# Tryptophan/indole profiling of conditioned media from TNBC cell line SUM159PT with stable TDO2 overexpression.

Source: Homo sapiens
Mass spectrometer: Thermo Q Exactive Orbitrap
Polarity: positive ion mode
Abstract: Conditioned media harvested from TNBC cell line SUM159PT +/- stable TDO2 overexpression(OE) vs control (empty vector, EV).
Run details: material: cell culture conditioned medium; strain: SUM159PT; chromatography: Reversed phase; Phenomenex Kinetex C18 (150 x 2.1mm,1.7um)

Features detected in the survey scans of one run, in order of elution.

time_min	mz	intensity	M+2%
0.99	209.153	3.2e4	-
0.99	110.023	2.9e4	-
0.99	72.937	2.7e4	-
0.99	139.112	2.7e4	-
0.99	187.126	2.4e4	-
0.99	82.022	2.1e4	-
0.99	163.042	2.0e4	-
0.99	241.215	1.9e4	-
1.00	151.061	2.1e5	-
1.00	154.084	1.3e5	-
1.00	87.093	9.2e4	-
1.00	69.070	4.7e4	-
1.00	89.507	3.2e5	-
1.00	279.159	1.8e5	-
1.00	140.082	1.8e5	-
1.00	308.206	1.7e5	-
1.00	126.103	1.1e5	-
1.00	176.065	9.7e4	-
1.00	185.092	6.1e4	-
1.00	100.087	4.8e4	-
1.00	111.092	4.7e4	-
1.00	82.014	4.5e4	-
1.00	215.979	3.9e4	-
1.00	153.127	3.8e4	-
1.00	128.118	3.7e4	-
1.00	91.024	3.5e4	-
1.00	189.959	3.4e4	-
1.00	129.979	3.2e4	-
1.00	170.961	3.1e4	-
1.00	143.070	3.0e4	-
1.00	156.984	3.0e4	-
1.00	124.040	3.0e4	-
1.00	68.993	2.9e4	-
1.00	154.967	2.8e4	-
1.00	181.122	2.8e4	-
1.00	195.138	2.8e4	-
1.00	157.988	2.7e4	-
1.00	153.948	2.7e4	-
1.00	169.086	2.7e4	-
1.00	97.028	2.6e4	-
1.00	199.169	2.5e4	-
1.00	157.122	2.4e4	-
1.00	125.096	2.4e4	-
1.00	91.524	2.0e4	-
1.00	91.050	2.0e4	-
1.01	125.986	4.5e5	-
1.01	172.956	3.6e5	-
1.01	137.987	2.5e5	-
1.01	176.037	2.2e5	-
1.01	139.050	1.3e5	-
1.01	444.208	9.1e4	-
1.01	213.983	8.2e4	-
1.01	87.004	5.3e4	-
1.01	301.140	4.5e4	-
1.01	127.075	4.0e4	-
1.01	234.956	3.7e4	-
1.01	142.097	3.3e4	-
1.01	102.970	3.1e4	-
1.01	133.927	2.6e4	-
1.01	122.071	2.5e4	-
1.01	155.974	2.2e4	-
1.01	234.169	2.1e4	-
1.01	129.091	2.0e4	-
1.01	259.631	5.1e5	-
1.01	251.105	8.4e4	-
1.01	185.042	5.1e4	-
1.01	257.113	3.3e4	-
1.01	168.016	2.8e4	-
1.01	116.082	2.2e4	-
1.01	141.006	2.2e4	-
1.01	129.052	2.0e4	-
1.02	189.123	2.4e5	-
1.02	229.154	1.4e5	-
1.02	215.139	8.7e4	-
1.02	262.139	5.3e4	-
1.02	119.081	4.6e4	-
1.02	98.060	3.7e4	-
1.03	241.058	4.4e5	-
1.03	222.052	4.1e5	-
1.03	244.034	2.2e5	-
1.03	265.084	1.1e5	-
1.03	218.983	5.8e4	-
1.03	79.519	2.6e4	-
1.04	233.149	2.9e5	-
1.04	254.160	1.3e5	-
1.04	266.639	1.2e5	-
1.04	94.545	9.6e4	-
1.04	127.050	8.4e4	-
1.04	244.998	4.4e4	-
1.04	110.023	1.7e4	-
1.04	310.176	1.6e4	-
1.04	238.129	1.4e4	-
1.05	279.100	3.0e5	-
1.05	303.145	2.7e5	-
1.05	184.060	8.7e4	-
1.05	302.641	6.5e4	-
1.05	193.131	6.2e4	-
1.05	212.091	5.2e4	-
1.05	197.153	1.6e4	-
1.05	346.009	5.2e5	-
1.05	153.041	9.6e4	-
1.05	280.129	8.3e4	-
1.05	285.082	8.2e4	-
1.05	219.079	6.7e4	-
1.05	367.991	6.3e4	-
1.05	381.985	3.1e4	-
1.05	272.171	2.7e4	-
1.05	125.107	2.1e4	-
1.05	192.051	1.9e4	-
1.05	110.071	1.7e4	-
1.05	389.973	1.4e4	-
1.06	269.113	8.5e4	-
1.06	212.103	6.7e4	-
1.06	249.053	6.5e4	-
1.06	191.139	5.4e4	-
1.07	203.139	5.7e5	-
1.07	221.092	1.4e5	-
1.07	281.165	8.0e4	-
1.07	195.968	1.3e4	-
1.07	151.096	3.2e5	-
1.08	296.124	5.0e5	-
1.08	245.149	2.0e5	-
1.08	375.187	7.8e4	-
1.08	354.078	7.7e4	-
1.08	187.057	5.1e4	-
1.08	81.053	1.4e4	-
1.09	189.123	3.7e5	-
1.09	407.687	2.0e5	-
1.09	212.074	7.6e4	-
1.09	217.104	2.9e4	-
1.09	162.058	2.7e4	-
1.09	356.009	2.7e4	-
1.09	112.520	1.8e4	-
1.09	135.101	1.5e4	-
1.09	141.066	1.4e4	-
1.09	293.097	8.2e4	-
1.09	116.053	5.6e4	-
1.09	232.980	5.4e4	-
1.09	124.041	3.4e4	-
1.10	418.193	1.2e5	-
1.10	285.082	8.5e4	-
1.10	298.114	6.4e4	-
1.10	355.025	1.9e4	-
1.10	92.071	1.4e4	-
1.10	143.034	1.3e4	-
1.11	231.118	6.1e4	-
1.11	346.174	3.7e4	-
1.11	123.117	1.3e4	-
1.12	310.139	3.5e4	-
1.12	144.066	2.7e5	-
1.12	177.102	1.3e5	-
1.12	354.011	4.8e4	-
1.12	509.873	2.9e4	-
1.12	98.509	1.9e4	-
1.12	90.008	1.8e4	-
1.12	137.082	1.7e4	-
1.12	135.117	1.5e4	-
1.13	122.547	4.8e5	-
1.13	110.522	1.9e5	-
1.13	253.118	1.6e5	-
1.13	389.203	5.9e4	-
1.13	337.014	5.4e4	-
1.13	393.001	2.3e4	-
1.13	302.170	2.0e4	-
1.13	110.017	1.4e4	-
1.13	89.008	1.4e4	-
1.13	130.522	1.4e4	-
1.13	195.099	1.3e4	-
1.14	102.037	2.1e4	-
1.14	174.957	1.1e4	-
1.14	201.073	6.3e4	-
1.14	199.996	1.5e4	-
1.14	192.061	1.2e4	-
1.15	334.160	1.4e5	-
1.15	283.128	6.0e4	-
1.15	123.049	5.1e4	-
1.15	302.019	2.2e4	-
1.15	201.123	2.0e4	-
1.15	107.040	1.6e4	-
1.15	164.930	1.6e4	-
1.15	269.210	1.5e4	-
1.15	378.041	1.5e4	-
1.15	255.157	1.4e4	-
1.16	245.149	1.4e5	-
1.17	294.144	1.4e5	-
1.17	385.219	6.5e4	-
1.17	159.065	1.4e4	-
1.18	85.076	5.4e5	-
1.18	101.071	2.4e5	-
1.18	252.109	2.1e5	-
1.18	200.091	8.9e4	-
1.18	347.012	5.9e4	-
1.18	103.086	5.8e4	-
1.18	218.102	4.7e4	-
1.18	127.075	4.5e4	-
1.18	172.097	4.4e4	-
1.18	196.600	3.8e4	-
1.18	344.014	3.5e4	-
1.18	113.034	3.2e4	-
1.18	240.084	2.8e4	-
1.18	110.023	2.2e4	-
1.18	122.096	1.8e4	-
1.18	169.997	1.6e4	-
1.18	394.164	1.6e4	-
1.18	268.103	1.5e4	-
1.19	102.535	2.6e5	-
1.19	87.092	1.6e5	-
1.19	117.066	9.0e4	-
1.19	319.090	2.9e4	-
1.19	354.040	1.9e4	-
1.19	137.060	1.5e4	-
1.19	111.080	1.5e4	-
1.19	205.086	1.4e4	-
1.19	143.034	1.3e4	-
1.20	371.019	1.4e5	-
1.20	307.678	1.3e5	-
1.20	100.033	7.0e4	-
1.20	127.112	1.7e4	-
1.20	124.059	1.4e4	-
1.21	298.113	1.6e5	-
1.21	152.057	1.4e5	-
1.21	293.112	1.3e5	-
1.21	139.050	9.8e4	-
1.21	100.112	6.2e4	-
1.21	187.097	3.4e4	-
1.21	151.061	2.7e4	-
1.21	194.096	1.7e4	-
1.21	236.930	1.7e4	-
1.21	159.102	1.3e4	-
1.21	200.991	1.2e4	-
1.21	124.040	3.3e4	-
1.21	165.982	2.8e4	-
1.22	276.144	5.9e4	-
1.23	160.076	2.4e5	-
1.23	267.133	4.6e4	-
1.23	133.101	1.1e4	-
1.23	199.107	4.3e4	-
1.23	210.024	2.8e4	-
1.23	97.969	1.6e4	-
1.23	88.509	1.5e4	-
1.24	92.071	1.4e4	-
1.24	252.174	1.3e4	-
1.24	126.066	1.3e4	-
1.25	354.115	4.4e5	9
1.25	247.128	2.3e5	-
1.25	154.558	1.0e5	-
1.25	177.561	4.0e4	-
1.25	165.091	1.3e4	-
1.26	114.967	3.2e4	-
1.26	167.963	2.2e4	-
1.26	190.107	2.1e4	-
1.26	105.520	1.3e4	-
1.26	137.046	2.8e5	-
1.26	281.113	1.8e5	-
1.26	283.103	5.3e4	-
1.26	79.042	3.4e4	-
1.26	391.182	2.7e4	-
1.26	324.216	2.1e4	-
1.26	91.505	1.3e4	-
1.26	118.090	1.3e4	-
1.26	154.996	1.3e4	-
1.26	113.968	1.2e4	-
1.26	120.981	1.2e4	-
1.28	352.653	2.5e4	-
1.28	367.149	9.6e4	-
1.28	172.133	1.5e4	-
1.28	156.023	1.5e4	-
1.28	136.022	1.3e4	-
1.28	131.070	1.1e4	-
1.29	124.043	1.3e4	-
1.30	250.093	3.3e4	-
1.30	146.961	1.8e4	-
1.30	170.977	1.6e4	-
1.30	200.995	1.4e4	-
1.30	83.049	1.3e4	-
1.30	113.959	1.3e4	-
1.30	126.066	1.2e4	-
1.30	83.064	1.4e4	-
1.31	100.033	7.8e4	-
1.31	101.528	3.5e4	-
1.31	97.028	2.1e4	-
1.31	215.048	1.9e4	-
1.31	370.023	1.3e4	-
1.31	164.930	1.2e4	-
1.32	88.023	3.1e5	-
1.32	88.525	1.8e4	-
1.32	354.129	3.2e4	-
1.33	103.032	2.1e4	-
1.33	136.112	1.8e4	-
1.33	117.102	1.4e4	-
1.33	133.927	1.4e4	-
1.33	159.076	1.2e4	-
1.33	126.990	1.2e4	-
1.34	122.547	4.7e5	-
1.34	110.522	2.0e5	-
1.34	159.065	4.1e4	-
1.34	112.076	2.0e4	-
1.34	193.989	1.9e4	-
1.34	101.509	1.7e4	-
1.34	121.971	1.6e4	-
1.34	208.190	1.5e4	-
1.34	127.050	1.4e4	-
1.34	81.014	1.3e4	-
1.34	101.035	1.2e4	-
1.34	216.018	1.2e4	-
1.34	121.072	1.2e4	-
1.34	91.505	1.1e4	-
1.34	130.008	4.5e5	-
1.34	131.974	3.3e5	-
1.34	145.035	2.6e5	-
1.34	151.035	2.5e5	-
1.34	272.160	1.7e5	-
1.34	143.997	1.7e5	-
1.34	97.514	1.6e5	-
1.34	176.013	1.2e5	-
1.34	140.982	9.1e4	-
1.34	196.017	7.3e4	-
1.34	155.994	6.5e4	-
1.34	180.990	5.7e4	-
1.34	146.980	3.9e4	-
1.34	217.959	3.0e4	-
1.34	173.117	2.2e4	-
1.34	125.964	1.9e4	-
1.34	123.117	1.6e4	-
1.34	125.082	1.5e4	-
1.34	141.066	1.4e4	-
1.34	104.008	1.3e4	-
1.34	118.035	1.2e4	-
1.35	120.024	4.4e5	-
1.35	148.018	2.1e5	-
1.35	159.969	1.9e5	-
1.35	199.029	1.6e5	-
1.35	150.014	8.8e4	-
1.35	122.019	5.9e4	-
1.35	224.011	5.2e4	-
1.35	141.051	4.3e4	-
1.35	124.041	3.3e4	-
1.35	263.069	3.0e4	-
1.35	157.086	2.4e4	-
1.35	135.080	2.2e4	-
1.35	185.984	1.3e4	-
1.36	328.139	1.3e5	-
1.36	219.134	7.5e4	-
1.36	110.519	3.0e4	-
1.36	500.246	2.4e4	-
1.36	440.213	1.1e4	-
1.37	111.541	4.8e4	-
1.37	91.542	3.5e4	-
1.37	310.128	2.5e4	-
1.37	69.070	2.3e4	-
1.37	197.103	1.8e4	-
1.37	269.283	1.6e4	-
1.38	211.107	2.7e5	-
1.38	102.013	1.6e5	-
1.38	130.966	1.4e5	-
1.38	167.977	1.3e5	-
1.38	138.986	1.2e5	-
1.38	139.050	1.2e5	-
1.38	83.536	1.1e5	-
1.38	227.982	9.9e4	-
1.38	100.024	7.0e4	-
1.38	208.039	6.5e4	-
1.38	77.999	6.4e4	-
1.38	157.083	3.9e4	-
1.38	164.136	3.6e4	-
1.38	151.950	3.5e4	-
1.38	144.043	3.3e4	-
1.38	169.122	3.1e4	-
1.38	213.185	2.4e4	-
1.38	140.962	2.3e4	-
1.38	215.979	2.3e4	-
1.38	189.959	2.2e4	-
1.38	199.996	2.1e4	-
1.38	97.065	2.1e4	-
1.38	197.153	2.0e4	-
1.38	183.138	2.0e4	-
1.38	91.524	1.9e4	-
1.38	126.055	1.8e4	-
1.38	185.023	1.8e4	-
1.38	205.086	1.6e4	-
1.38	81.053	1.6e4	-
1.38	131.049	5.2e5	-
1.38	118.065	3.4e5	15
1.38	190.993	2.5e5	-
1.38	167.083	2.2e5	-
1.38	188.068	2.0e5	-
1.38	91.027	1.8e5	-
1.38	107.049	1.5e5	-
1.38	99.014	1.5e5	-
1.38	144.081	1.2e5	-
1.38	91.054	8.9e4	-
1.38	190.086	8.5e4	-
1.38	73.532	6.7e4	-
1.38	93.070	6.3e4	-
1.38	149.953	6.2e4	-
1.38	116.966	5.8e4	-
1.38	210.050	5.7e4	-
1.38	95.049	5.6e4	-
1.38	250.038	5.0e4	-
1.38	207.985	4.5e4	-
